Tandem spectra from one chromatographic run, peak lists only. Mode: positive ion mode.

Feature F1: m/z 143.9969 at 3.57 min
79.018 42; 84.960 999; 88.023 35; 97.008 117; 102.970 199; 117.070 31; 120.024 398; 120.981 74; 121.966 206; 122.019 668

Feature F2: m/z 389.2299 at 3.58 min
171.172 70; 193.875 70; 371.219 151; 373.656 69; 389.233 999

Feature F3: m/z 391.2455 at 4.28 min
57.088 38; 120.065 43; 153.160 47; 336.762 46; 391.246 999

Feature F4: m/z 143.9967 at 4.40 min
60.958 117; 62.929 132; 79.018 196; 84.960 999; 88.023 104; 97.007 187; 102.970 85; 120.024 551; 121.966 752; 122.019 785

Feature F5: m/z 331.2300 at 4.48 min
107.086 82; 119.086 83; 133.885 75; 161.132 67; 170.094 63; 175.148 73; 197.132 62; 295.205 109; 313.215 80; 331.225 999

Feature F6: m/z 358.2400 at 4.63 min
81.070 119; 95.085 139; 107.085 91; 109.101 88; 121.101 124; 135.117 102; 147.117 84; 161.132 159; 275.201 82; 358.244 999

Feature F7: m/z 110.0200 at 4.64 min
67.055 144; 77.999 85; 81.070 44; 87.004 999; 96.009 81

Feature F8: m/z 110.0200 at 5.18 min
67.054 83; 72.937 31; 77.999 95; 81.070 30; 87.004 999; 96.009 110

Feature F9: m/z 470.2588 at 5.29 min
95.085 76; 110.098 80; 144.111 66; 213.908 76; 429.229 352; 447.240 999

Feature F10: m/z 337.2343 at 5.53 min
54.020 52; 63.010 66; 209.133 111; 227.142 91; 227.180 118; 337.239 999

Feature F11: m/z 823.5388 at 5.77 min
261.916 50; 342.797 53; 413.236 498; 431.245 659; 449.258 999; 450.258 63; 467.266 85

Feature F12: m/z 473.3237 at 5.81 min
58.955 23; 80.948 226; 170.018 28; 397.874 30; 473.322 999

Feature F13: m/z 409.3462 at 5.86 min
81.070 460; 95.086 869; 107.085 496; 109.101 429; 119.086 579; 121.101 578; 161.132 402; 175.148 457; 201.163 607; 409.349 999

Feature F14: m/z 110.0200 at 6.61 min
67.055 147; 72.937 32; 77.999 103; 81.070 45; 87.004 999; 96.009 88

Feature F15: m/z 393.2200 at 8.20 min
113.964 32; 234.842 37; 307.136 170; 309.151 254; 311.167 212; 327.162 79; 329.177 999; 330.182 68; 347.188 310; 358.373 40

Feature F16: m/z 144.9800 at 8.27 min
62.929 205; 103.956 133; 121.966 999; 144.982 48

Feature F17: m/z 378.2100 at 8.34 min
93.924 38; 122.005 38; 177.052 37; 178.828 38; 333.152 76; 335.167 407; 336.168 41; 337.182 999; 355.193 570; 356.197 50

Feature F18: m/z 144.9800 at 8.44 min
62.929 187; 103.955 132; 121.966 999; 144.982 31

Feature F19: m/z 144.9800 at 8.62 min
62.929 189; 103.955 114; 121.966 999; 144.982 46

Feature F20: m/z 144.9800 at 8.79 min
62.929 209; 103.956 142; 121.966 999; 144.982 34

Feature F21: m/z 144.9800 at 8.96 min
62.929 175; 103.956 127; 120.965 39; 121.966 999; 144.982 40

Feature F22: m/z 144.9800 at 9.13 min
62.929 194; 103.955 139; 120.965 35; 121.966 999; 144.982 31

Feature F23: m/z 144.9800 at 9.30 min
62.929 176; 103.955 125; 120.965 37; 121.966 999; 144.982 41

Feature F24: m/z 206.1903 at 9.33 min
113.964 113; 115.964 747; 116.053 28; 133.975 186; 165.991 79; 184.001 63; 206.190 999

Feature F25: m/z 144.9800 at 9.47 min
62.929 198; 103.956 131; 121.966 999; 144.982 42

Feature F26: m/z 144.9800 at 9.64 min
62.929 190; 103.956 150; 120.965 59; 121.966 999; 144.982 36

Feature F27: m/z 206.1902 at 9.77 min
115.964 999; 133.975 292; 165.991 60; 184.002 126; 206.190 747

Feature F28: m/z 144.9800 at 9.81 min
62.929 152; 103.956 105; 121.966 999; 144.983 38

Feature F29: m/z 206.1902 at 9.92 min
115.964 750; 116.972 28; 133.975 175; 165.991 33; 184.002 82; 206.190 999

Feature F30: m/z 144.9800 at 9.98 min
62.929 214; 103.956 113; 121.966 999

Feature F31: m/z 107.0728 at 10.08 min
53.039 39; 67.938 35; 79.054 171; 92.049 53; 107.073 999

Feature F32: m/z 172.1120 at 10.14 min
72.045 37; 89.071 51; 116.972 27; 140.880 27; 172.112 999

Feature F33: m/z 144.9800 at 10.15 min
62.929 243; 103.955 170; 121.966 999

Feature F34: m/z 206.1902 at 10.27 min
115.964 569; 133.974 176; 156.990 20; 165.991 22; 184.001 79; 206.190 999

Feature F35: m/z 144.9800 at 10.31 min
62.929 202; 103.956 151; 120.965 49; 121.966 999

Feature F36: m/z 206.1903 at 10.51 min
115.964 606; 133.975 183; 184.001 35; 196.088 19; 206.190 999

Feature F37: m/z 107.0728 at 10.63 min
77.984 44; 79.054 48; 82.917 37; 92.049 69; 97.042 40; 97.940 41; 107.073 999

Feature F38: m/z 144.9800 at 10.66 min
62.929 192; 103.956 122; 121.966 999; 144.982 52

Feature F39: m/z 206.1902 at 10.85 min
115.964 726; 116.972 34; 133.975 189; 156.990 22; 165.991 40; 206.190 999

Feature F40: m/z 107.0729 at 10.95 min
53.908 55; 79.055 92; 107.073 999

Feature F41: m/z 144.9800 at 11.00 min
62.929 227; 103.956 138; 121.966 999; 144.983 45

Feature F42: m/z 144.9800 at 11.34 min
62.930 241; 103.956 112; 121.966 999

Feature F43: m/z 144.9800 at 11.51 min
62.929 232; 103.956 142; 121.966 999

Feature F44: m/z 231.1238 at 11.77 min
107.060 101; 124.086 35; 148.087 254; 149.071 89; 149.082 150; 150.066 113; 189.114 186; 190.097 138; 214.096 34; 231.121 999

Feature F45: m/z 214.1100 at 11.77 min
90.903 68; 131.930 379; 145.043 53; 149.940 787; 172.087 49; 173.083 66; 174.078 46; 174.116 41; 208.883 58; 214.112 999

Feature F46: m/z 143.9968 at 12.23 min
62.929 111; 84.960 999; 97.008 173; 102.970 170; 103.956 97; 120.024 450; 120.965 68; 120.981 58; 121.966 587; 122.019 791

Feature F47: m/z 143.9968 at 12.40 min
84.960 999; 97.008 102; 102.948 62; 102.970 157; 120.024 342; 120.981 56; 121.966 115; 122.019 443; 125.964 36; 126.956 37

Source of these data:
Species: Rattus norvegicus
Instrument: Q Exactive
Method: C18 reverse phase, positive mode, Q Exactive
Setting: site MI
Extract: 50% MeOH
Material: cecum
Data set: CMI - SEED - Cecum Metabolomics
MassIVE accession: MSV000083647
